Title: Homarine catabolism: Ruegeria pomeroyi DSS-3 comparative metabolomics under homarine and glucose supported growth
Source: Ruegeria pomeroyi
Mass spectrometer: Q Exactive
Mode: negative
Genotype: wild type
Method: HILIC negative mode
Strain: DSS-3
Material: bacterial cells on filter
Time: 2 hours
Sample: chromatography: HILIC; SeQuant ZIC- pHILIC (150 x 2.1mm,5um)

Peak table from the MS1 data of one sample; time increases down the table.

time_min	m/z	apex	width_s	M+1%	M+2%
2.04	94.0286	4.9e4	11	-	-
2.05	150.0490	6.4e4	11	-	-
2.05	195.0817	5.8e4	5	-	-
2.05	351.1301	4.6e4	9	-	-
2.05	237.0619	3.7e4	9	-	-
2.07	96.9763	2.7e5	76	-	-
2.07	146.0238	5.7e4	19	-	-
2.09	151.0392	4.8e4	10	-	-
2.10	169.0862	6.6e4	7	-	-
2.12	169.0079	4.1e5	5	-	-
2.12	61.0165	1.5e5	8	-	-
2.12	115.0389	9.3e4	7	-	-
2.12	193.1076	5.8e4	7	-	-
2.13	121.0284	2.1e5	5	-	-
2.13	162.9021	1.1e5	13	-	-
2.13	235.9533	7.0e4	27	-	-
2.13	241.2170	3.5e4	10	-	-
2.15	61.9981	9.3e4	21	-	-
2.15	164.8991	7.5e4	9	-	-
2.16	237.1243	4.2e5	50	-	-
2.16	61.0015	1.3e5	7	-	-
2.16	139.0915	3.8e4	7	-	-
2.18	100.9449	2.1e5	137	-	-
2.18	241.0728	1.3e5	7	-	-
2.18	112.0392	5.3e4	6	-	-
2.19	151.0916	1.5e5	8	-	-
2.19	135.9700	5.9e4	13	-	-
2.19	179.0342	5.3e4	5	-	-
2.19	174.1078	4.7e4	6	-	-
2.21	203.0558	1.4e5	7	-	-
2.21	61.0174	1.4e5	4	-	-
2.21	143.0704	1.2e5	5	-	-
2.21	199.0610	7.2e4	10	-	-
2.22	265.1294	3.9e5	4	-	-
2.22	245.0667	3.3e5	4	-	-
2.22	137.0759	3.1e5	6	-	-
2.22	136.0696	1.8e5	5	-	-
2.22	159.1018	1.6e5	3	-	-
2.22	143.0340	1.4e5	4	-	-
2.22	312.1709	1.2e5	4	-	-
